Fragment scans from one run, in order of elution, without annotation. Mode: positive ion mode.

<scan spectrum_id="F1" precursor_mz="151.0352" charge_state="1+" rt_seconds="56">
<mz_values>66.0187 68.9824 110.0090</mz_values>
<intensity_values>0.45 0.33 1.00</intensity_values>
</scan>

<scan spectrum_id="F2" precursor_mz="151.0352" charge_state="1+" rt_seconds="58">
<mz_values>66.0186 68.9824 110.0090</mz_values>
<intensity_values>0.48 0.31 1.00</intensity_values>
</scan>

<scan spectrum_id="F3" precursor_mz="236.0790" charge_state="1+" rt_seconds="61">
<mz_values>149.0107 162.0435 177.0658 192.0890 236.0792</mz_values>
<intensity_values>0.60 0.06 0.16 0.06 1.00</intensity_values>
</scan>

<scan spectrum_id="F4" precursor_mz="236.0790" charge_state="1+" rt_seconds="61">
<mz_values>133.0171 149.0110 162.0425 177.0643 192.0855 236.0783</mz_values>
<intensity_values>0.04 0.73 1.00 0.46 0.03 0.21</intensity_values>
</scan>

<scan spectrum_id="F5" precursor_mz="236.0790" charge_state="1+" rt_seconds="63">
<mz_values>118.0829 149.0102 162.0419 177.0667 192.0898</mz_values>
<intensity_values>0.15 0.74 1.00 0.47 0.31</intensity_values>
</scan>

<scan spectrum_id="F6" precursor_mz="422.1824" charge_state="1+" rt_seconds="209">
<mz_values>192.0645 353.1119 354.1177 422.1830</mz_values>
<intensity_values>0.26 0.13 0.02 1.00</intensity_values>
</scan>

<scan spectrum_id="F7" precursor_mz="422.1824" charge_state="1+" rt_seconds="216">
<mz_values>132.0430 156.0764 191.0542 192.0636 323.1423 353.1115 354.1169 386.1550 404.1610 410.1236 422.1811</mz_values>
<intensity_values>0.02 0.01 0.01 0.31 0.02 0.14 0.03 0.02 0.01 0.01 1.00</intensity_values>
</scan>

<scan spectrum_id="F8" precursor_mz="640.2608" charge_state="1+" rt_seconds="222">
<mz_values>185.1076 213.1023 228.0769</mz_values>
<intensity_values>0.26 1.00 0.12</intensity_values>
</scan>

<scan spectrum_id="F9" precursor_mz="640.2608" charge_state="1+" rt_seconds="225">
<mz_values>213.1012 214.1036 228.0743 440.1713 441.1743</mz_values>
<intensity_values>1.00 0.03 0.21 0.97 0.06</intensity_values>
</scan>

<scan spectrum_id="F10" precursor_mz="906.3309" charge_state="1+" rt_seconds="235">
<mz_values>180.1010 267.1356 277.0641 278.0693 279.0732 293.0543 339.0636 433.1066 622.1900 623.1931 640.2018 734.2405 888.3194 906.3263</mz_values>
<intensity_values>0.07 0.08 0.15 0.07 0.09 0.09 0.08 0.07 0.19 0.07 0.09 0.10 0.26 1.00</intensity_values>
</scan>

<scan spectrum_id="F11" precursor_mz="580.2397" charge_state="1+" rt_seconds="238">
<mz_values>213.1016 440.1718 458.1825 562.2275 580.2399</mz_values>
<intensity_values>0.18 1.00 0.06 0.23 0.13</intensity_values>
</scan>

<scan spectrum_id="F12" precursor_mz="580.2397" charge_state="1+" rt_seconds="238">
<mz_values>185.1077 213.1028 228.0773 240.0774</mz_values>
<intensity_values>0.61 1.00 0.17 0.04</intensity_values>
</scan>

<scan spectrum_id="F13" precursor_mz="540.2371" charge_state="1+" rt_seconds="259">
<mz_values>127.0309 185.0988 186.1055 230.0964 273.1118 437.1704 478.2337 479.2393 496.2444 497.2533 522.2109</mz_values>
<intensity_values>0.10 0.33 1.00 0.06 0.04 0.06 0.41 0.03 0.47 0.06 0.05</intensity_values>
</scan>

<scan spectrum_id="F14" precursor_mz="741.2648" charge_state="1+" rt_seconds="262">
<mz_values>107.0492 150.0909 234.1123 433.1276 434.1353 484.1495 485.1578 573.1875 591.2013 592.2016 666.2330</mz_values>
<intensity_values>0.04 0.13 0.24 0.19 0.21 0.03 0.09 0.03 1.00 0.06 0.03</intensity_values>
</scan>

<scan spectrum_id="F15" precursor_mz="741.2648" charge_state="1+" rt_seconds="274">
<mz_values>234.1110 433.1248 434.1311 591.1962 666.2313 667.2350 741.2631</mz_values>
<intensity_values>0.12 0.04 0.03 0.25 1.00 0.03 0.83</intensity_values>
</scan>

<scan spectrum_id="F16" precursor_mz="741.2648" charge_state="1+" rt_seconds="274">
<mz_values>150.0909 151.0955 234.1121 295.0940 402.1155 415.1162 433.1273 434.1350 435.1384 484.1519 485.1598 591.1999 592.2020 666.2317</mz_values>
<intensity_values>0.32 0.06 0.52 0.04 0.05 0.04 0.29 0.30 0.04 0.04 0.18 1.00 0.05 0.05</intensity_values>
</scan>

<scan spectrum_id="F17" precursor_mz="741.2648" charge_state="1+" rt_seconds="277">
<mz_values>147.1080 233.0976 234.1116 433.1304 434.1390 509.1747 591.2013 648.2203 666.2305 667.2407 723.2477 741.2625</mz_values>
<intensity_values>0.04 0.03 0.14 0.08 0.06 0.08 0.22 0.05 1.00 0.11 0.04 0.90</intensity_values>
</scan>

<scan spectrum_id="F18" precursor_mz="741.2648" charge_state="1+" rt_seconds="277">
<mz_values>128.0693 150.0906 183.1107 199.1815 232.1013 234.1133 433.1277 434.1341 485.1572 509.1678 591.1995 592.2014 620.2297 630.0186</mz_values>
<intensity_values>0.13 0.34 0.08 0.07 0.08 0.57 0.30 0.59 0.15 0.07 1.00 0.10 0.07 0.07</intensity_values>
</scan>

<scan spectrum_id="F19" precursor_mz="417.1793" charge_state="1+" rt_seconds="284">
<mz_values>256.1336 305.1043 317.0869 332.0880 348.1093 349.1166 358.1649 374.1614 385.1512 386.1620 402.1559 417.1794</mz_values>
<intensity_values>0.02 0.02 0.01 0.04 0.40 0.15 0.02 0.06 0.02 0.06 0.03 1.00</intensity_values>
</scan>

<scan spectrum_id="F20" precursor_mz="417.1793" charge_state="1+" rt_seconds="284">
<mz_values>256.1326 281.1279 289.0719 305.1021 316.0830 317.0896 332.0900 348.1094 349.1165 358.1659 374.1613 386.1614 402.1563 417.1776</mz_values>
<intensity_values>0.06 0.05 0.10 0.07 0.14 0.08 0.20 1.00 0.12 0.07 0.14 0.18 0.06 0.06</intensity_values>
</scan>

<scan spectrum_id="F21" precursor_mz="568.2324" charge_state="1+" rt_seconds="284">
<mz_values>60.0812 126.0246 127.0323 185.0986 186.1062</mz_values>
<intensity_values>0.06 0.07 0.17 1.00 0.31</intensity_values>
</scan>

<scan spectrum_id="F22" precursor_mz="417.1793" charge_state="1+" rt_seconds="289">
<mz_values>256.1336 278.0691 314.0486 332.0898 342.0445 348.1093 349.1169 358.1638 361.6635 374.1611 385.1515 386.1616 402.1558 417.1790</mz_values>
<intensity_values>0.03 0.02 0.05 0.02 0.08 0.44 0.12 0.06 0.02 0.05 0.03 0.08 0.03 1.00</intensity_values>
</scan>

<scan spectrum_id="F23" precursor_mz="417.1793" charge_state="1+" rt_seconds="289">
<mz_values>289.0698 305.1016 314.0461 316.0829 317.0924 332.0898 333.0961 342.0427 348.1081 349.1162 374.1596 386.1586 402.1512 417.1759</mz_values>
<intensity_values>0.14 0.11 0.48 0.20 0.13 0.18 0.11 0.63 1.00 0.19 0.23 0.16 0.10 0.16</intensity_values>
</scan>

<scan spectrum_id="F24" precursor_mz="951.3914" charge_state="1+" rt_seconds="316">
<mz_values>250.1085 440.1706 458.1441 458.1813 476.2063 494.2166 951.3859</mz_values>
<intensity_values>0.03 0.25 0.04 0.99 0.05 1.00 0.04</intensity_values>
</scan>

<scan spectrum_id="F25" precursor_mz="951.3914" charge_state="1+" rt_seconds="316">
<mz_values>201.0978 213.1011 227.1073 228.0773 232.0933 245.1167 440.1712 441.1701 458.1429 458.1810 459.1839 476.2051 494.2180</mz_values>
<intensity_values>0.03 0.50 0.07 0.03 0.04 0.22 0.96 0.04 0.05 1.00 0.07 0.23 0.36</intensity_values>
</scan>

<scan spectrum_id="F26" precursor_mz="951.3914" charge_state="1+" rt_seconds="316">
<mz_values>185.1069 199.1124 201.0988 213.1025 214.1053 227.1070 228.0774 245.1159 440.1713</mz_values>
<intensity_values>0.05 0.03 0.03 1.00 0.03 0.12 0.09 0.06 0.17</intensity_values>
</scan>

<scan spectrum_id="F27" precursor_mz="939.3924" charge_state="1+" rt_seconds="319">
<mz_values>426.1546 444.1666 478.2221 496.2334 497.2346</mz_values>
<intensity_values>0.17 0.58 0.07 1.00 0.03</intensity_values>
</scan>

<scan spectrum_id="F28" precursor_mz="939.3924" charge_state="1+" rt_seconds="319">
<mz_values>150.0915 171.0912 196.0963 199.0867 200.0899 227.1060 228.0763 240.0747 245.1175 283.1333 426.1563</mz_values>
<intensity_values>0.04 0.05 0.04 1.00 0.04 0.10 0.24 0.04 0.04 0.05 0.07</intensity_values>
</scan>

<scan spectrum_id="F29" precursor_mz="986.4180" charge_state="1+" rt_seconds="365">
<mz_values>191.0813 200.0946 255.1130 283.1076 284.1144 285.1230 301.1180 397.1296 423.1453 441.1554 455.1705 473.1813 474.1890 509.2013</mz_values>
<intensity_values>0.24 0.24 1.00 0.24 0.23 0.08 0.13 0.08 0.34 0.40 0.12 0.31 0.28 0.10</intensity_values>
</scan>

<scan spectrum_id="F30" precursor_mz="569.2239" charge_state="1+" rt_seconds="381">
<mz_values>43.0174 120.0439 146.0586 148.0394 174.0546 185.1053 192.0660 195.0905 212.1156 213.1001 234.0742 240.1139 255.1123 268.1064</mz_values>
<intensity_values>0.06 0.04 0.24 0.11 1.00 0.11 0.13 0.09 0.04 0.09 0.04 0.11 0.03 0.09</intensity_values>
</scan>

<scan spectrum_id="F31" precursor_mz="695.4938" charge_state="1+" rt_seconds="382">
<mz_values>165.0748 189.0751 219.2114 237.2203 261.2213 279.2315 297.2418 407.2788 425.2894 443.2994 623.4506 641.4578 659.4729 677.4829</mz_values>
<intensity_values>0.10 0.24 0.13 0.13 0.13 0.11 0.08 0.15 1.00 0.47 0.15 0.19 0.10 0.10</intensity_values>
</scan>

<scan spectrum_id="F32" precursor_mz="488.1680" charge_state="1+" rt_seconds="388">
<mz_values>171.0894 173.0703 186.0745 199.0871 209.0670 212.0918 230.0682 233.0918 256.0850 369.1351 384.1532 413.1241 444.1779 488.1676</mz_values>
<intensity_values>0.02 0.03 0.06 0.43 0.04 0.04 0.04 0.79 0.73 0.03 0.08 0.03 0.07 1.00</intensity_values>
</scan>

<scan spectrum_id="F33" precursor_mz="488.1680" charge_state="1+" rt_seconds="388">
<mz_values>144.0802 154.0629 169.0784 171.0916 173.0709 181.0731 182.0834 183.0906 184.0957 199.0858 209.0716 210.0782 228.0894 238.0746</mz_values>
<intensity_values>0.04 0.04 0.05 1.00 0.29 0.03 0.11 0.14 0.07 0.31 0.06 0.37 0.06 0.04</intensity_values>
</scan>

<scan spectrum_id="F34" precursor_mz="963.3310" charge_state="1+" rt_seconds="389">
<mz_values>58.0650 213.1028 229.0612 241.0607 243.1132 271.1079 369.1704 397.1661 431.1711 441.1554 459.1667 460.1690</mz_values>
<intensity_values>0.04 0.42 0.14 0.04 0.10 0.53 0.07 0.26 0.04 0.09 1.00 0.03</intensity_values>
</scan>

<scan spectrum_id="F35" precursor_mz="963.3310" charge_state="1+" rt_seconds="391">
<mz_values>58.0648 183.0900 213.1024 229.0609 241.0608 243.1129 271.1074 369.1703 397.1649 441.1555 459.1662 460.1684</mz_values>
<intensity_values>0.04 0.03 0.45 0.14 0.04 0.12 0.48 0.07 0.23 0.10 1.00 0.05</intensity_values>
</scan>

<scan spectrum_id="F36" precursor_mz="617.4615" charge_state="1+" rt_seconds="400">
<mz_values>57.0683 129.0530 147.0655 297.2405 347.2591 365.2679 383.2810 416.2008 453.3862 503.7697 581.4385 599.2530 599.4435 617.4625</mz_values>
<intensity_values>0.04 0.22 0.06 0.04 0.04 1.00 0.09 0.04 0.06 0.03 0.20 0.04 0.03 0.11</intensity_values>
</scan>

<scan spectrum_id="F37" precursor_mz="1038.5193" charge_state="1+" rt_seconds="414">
<mz_values>457.1880 458.1904 502.1842 503.1868 519.1883 520.1923 520.3416 521.3442</mz_values>
<intensity_values>0.06 0.06 0.04 0.04 0.43 0.44 1.00 0.04</intensity_values>
</scan>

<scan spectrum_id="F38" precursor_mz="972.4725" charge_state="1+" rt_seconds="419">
<mz_values>44.0489 62.0601 155.0094 197.1078 225.1028 233.0918 270.0988 282.2783 313.2737 393.2392 397.1658 436.2833 454.2922 502.1852</mz_values>
<intensity_values>0.70 0.26 0.04 0.13 0.04 0.05 0.04 0.06 1.00 0.07 0.05 0.11 0.12 0.06</intensity_values>
</scan>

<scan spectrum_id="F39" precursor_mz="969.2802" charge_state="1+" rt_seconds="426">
<mz_values>451.1380 495.1273 496.1317</mz_values>
<intensity_values>0.11 1.00 0.12</intensity_values>
</scan>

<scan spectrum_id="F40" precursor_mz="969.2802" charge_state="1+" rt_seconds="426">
<mz_values>211.0476 241.0968 367.0912 423.1439 433.1277 434.1333 451.1380 452.1402 477.1149 478.1248 481.1143 495.1277 496.1332</mz_values>
<intensity_values>0.22 0.05 0.07 0.10 0.32 0.24 1.00 0.06 0.06 0.07 0.04 0.17 0.06</intensity_values>
</scan>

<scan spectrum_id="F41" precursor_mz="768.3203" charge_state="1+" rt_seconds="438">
<mz_values>171.0916 199.0861 213.1085 228.0762 230.0522 240.0753 271.1332 289.1153 289.1437 307.1537 426.1533</mz_values>
<intensity_values>0.05 1.00 0.03 0.69 0.04 0.06 0.08 0.03 0.56 0.20 0.30</intensity_values>
</scan>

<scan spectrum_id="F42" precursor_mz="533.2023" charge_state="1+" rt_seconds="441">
<mz_values>197.1059 213.0997 225.1007 239.1181 241.0959 247.1075 270.1006 287.1026 397.1643 441.1581 471.2016 515.1916 516.1985 533.2027</mz_values>
<intensity_values>0.34 0.06 0.17 0.05 0.09 0.16 0.07 0.13 0.38 0.06 0.62 0.26 0.63 1.00</intensity_values>
</scan>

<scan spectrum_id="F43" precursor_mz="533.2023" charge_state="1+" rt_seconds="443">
<mz_values>197.1055 213.1038 225.1002 247.1095 270.0952 294.2437 397.1671 423.1393 441.1507 471.2004 497.1849 515.1901 516.1967 533.2025</mz_values>
<intensity_values>0.38 0.10 0.29 0.16 0.09 0.09 0.42 0.08 0.11 0.96 0.10 0.35 1.00 0.92</intensity_values>
</scan>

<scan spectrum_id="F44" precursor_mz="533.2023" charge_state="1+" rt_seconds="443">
<mz_values>197.0706 197.1069 211.1211 213.1010 225.1014 227.1149 241.0966 247.1057 270.1006 287.0997 369.1704 397.1612 471.1978 516.1952</mz_values>
<intensity_values>0.11 1.00 0.11 0.45 0.20 0.11 0.24 0.27 0.28 0.13 0.11 0.29 0.14 0.15</intensity_values>
</scan>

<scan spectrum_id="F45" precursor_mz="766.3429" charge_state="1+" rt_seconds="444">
<mz_values>185.1037 307.1538 442.1869 443.1800 460.1982 748.3370 749.3415 766.3439</mz_values>
<intensity_values>0.04 0.06 0.73 0.05 0.14 0.85 0.06 1.00</intensity_values>
</scan>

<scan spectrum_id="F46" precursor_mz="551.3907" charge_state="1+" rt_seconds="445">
<mz_values>85.1021 111.0039 222.1216 247.2019 273.2205 317.2094 322.1111 333.0526 335.2175 335.3070 335.7881 395.1032 489.3858 551.3908</mz_values>
<intensity_values>0.08 0.12 0.18 0.14 0.27 0.15 0.08 0.11 1.00 0.07 0.06 0.06 0.16 0.76</intensity_values>
</scan>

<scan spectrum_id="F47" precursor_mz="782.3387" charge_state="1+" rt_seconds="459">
<mz_values>307.1541 440.1707 458.1806 764.3300 782.3372</mz_values>
<intensity_values>0.04 1.00 0.29 0.06 0.45</intensity_values>
</scan>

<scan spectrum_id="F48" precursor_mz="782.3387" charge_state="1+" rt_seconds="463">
<mz_values>307.1529 440.1716 458.1822 764.3251 782.3392</mz_values>
<intensity_values>0.06 1.00 0.28 0.07 0.55</intensity_values>
</scan>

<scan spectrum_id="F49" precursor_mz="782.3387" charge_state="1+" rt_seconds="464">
<mz_values>307.1539 440.1722 458.1824 764.3276 782.3405</mz_values>
<intensity_values>0.06 1.00 0.28 0.07 0.54</intensity_values>
</scan>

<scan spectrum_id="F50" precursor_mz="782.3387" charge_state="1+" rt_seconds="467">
<mz_values>307.1539 440.1710 458.1804 764.3281 782.3393</mz_values>
<intensity_values>0.06 1.00 0.30 0.11 0.51</intensity_values>
</scan>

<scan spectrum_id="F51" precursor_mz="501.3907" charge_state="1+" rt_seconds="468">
<mz_values>57.0708 84.0437 124.0452 125.0558 126.0634 176.1204 194.1264 201.1347 211.1054 271.1907 274.1411 283.2048 483.3012 501.3896</mz_values>
<intensity_values>0.12 0.08 0.09 0.19 0.11 0.08 0.06 0.06 0.17 0.17 0.08 0.07 0.09 1.00</intensity_values>
</scan>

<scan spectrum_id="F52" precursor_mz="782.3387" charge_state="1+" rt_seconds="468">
<mz_values>307.1517 440.1707 458.1799 764.3206 782.3399</mz_values>
<intensity_values>0.07 1.00 0.24 0.06 0.44</intensity_values>
</scan>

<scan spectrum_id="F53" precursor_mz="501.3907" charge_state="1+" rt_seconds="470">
<mz_values>67.0556 93.0696 111.0987 135.0784 155.0554 185.1060 194.1264 198.1098 240.0564 255.1519 271.1848 501.3889</mz_values>
<intensity_values>0.02 0.09 0.09 0.19 0.03 0.02 0.13 0.07 0.08 0.09 0.06 1.00</intensity_values>
</scan>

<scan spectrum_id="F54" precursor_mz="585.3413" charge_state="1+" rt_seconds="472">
<mz_values>186.2197 248.1391 301.0835 301.1442 301.3723 319.1535 493.2520 549.3185 549.4429 567.3323 567.4680 567.6968 581.8008 585.3421</mz_values>
<intensity_values>0.05 0.01 0.04 0.11 0.01 0.06 0.02 0.06 0.03 0.20 0.02 0.01 0.01 1.00</intensity_values>
</scan>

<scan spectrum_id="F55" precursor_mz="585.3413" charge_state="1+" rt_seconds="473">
<mz_values>301.1436 302.1481 319.1537 549.3170 567.3275 568.3411 585.3494</mz_values>
<intensity_values>1.00 0.05 0.32 0.12 0.09 0.04 0.05</intensity_values>
</scan>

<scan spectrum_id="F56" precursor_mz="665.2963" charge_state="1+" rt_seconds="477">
<mz_values>230.0917 289.1430 307.1534 359.1494</mz_values>
<intensity_values>0.08 0.14 1.00 0.63</intensity_values>
</scan>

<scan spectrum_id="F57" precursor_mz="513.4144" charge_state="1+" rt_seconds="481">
<mz_values>111.1168 135.1150 149.1340 163.1106 165.1668 167.1075 181.1234 191.1450 219.2113 233.2283 243.2095 261.2209 279.2323 319.1164</mz_values>
<intensity_values>0.49 0.67 0.46 0.20 0.22 0.64 0.29 0.20 0.21 0.86 0.35 1.00 0.47 0.24</intensity_values>
</scan>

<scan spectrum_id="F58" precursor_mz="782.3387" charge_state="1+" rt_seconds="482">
<mz_values>307.1548 440.1724 441.1795 458.1831 459.1741 746.3269 747.2950 764.3257 764.4417 765.3244 782.3362</mz_values>
<intensity_values>0.11 1.00 0.04 0.32 0.04 0.08 0.05 0.24 0.04 0.07 0.59</intensity_values>
</scan>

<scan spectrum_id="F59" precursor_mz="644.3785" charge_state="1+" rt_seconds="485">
<mz_values>101.0700 305.1397 307.1400 583.2580 583.3253 584.3292 626.3591 635.3314 644.3763</mz_values>
<intensity_values>0.11 0.05 0.04 0.06 1.00 0.05 0.14 0.05 0.56</intensity_values>
</scan>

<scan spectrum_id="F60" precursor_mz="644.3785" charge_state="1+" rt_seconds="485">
<mz_values>149.0586 161.0599 203.0680 277.1790 287.1667 289.1784 295.1519 296.1568 305.1397 307.1549 548.3170 565.3192 583.3258 613.3624</mz_values>
<intensity_values>0.17 0.14 0.06 0.22 0.06 0.23 1.00 0.06 0.14 0.55 0.06 0.26 0.14 0.06</intensity_values>
</scan>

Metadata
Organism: Penicillium atrosanguineum
Mass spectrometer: 6545 Q-TOF LC/MS
Preparation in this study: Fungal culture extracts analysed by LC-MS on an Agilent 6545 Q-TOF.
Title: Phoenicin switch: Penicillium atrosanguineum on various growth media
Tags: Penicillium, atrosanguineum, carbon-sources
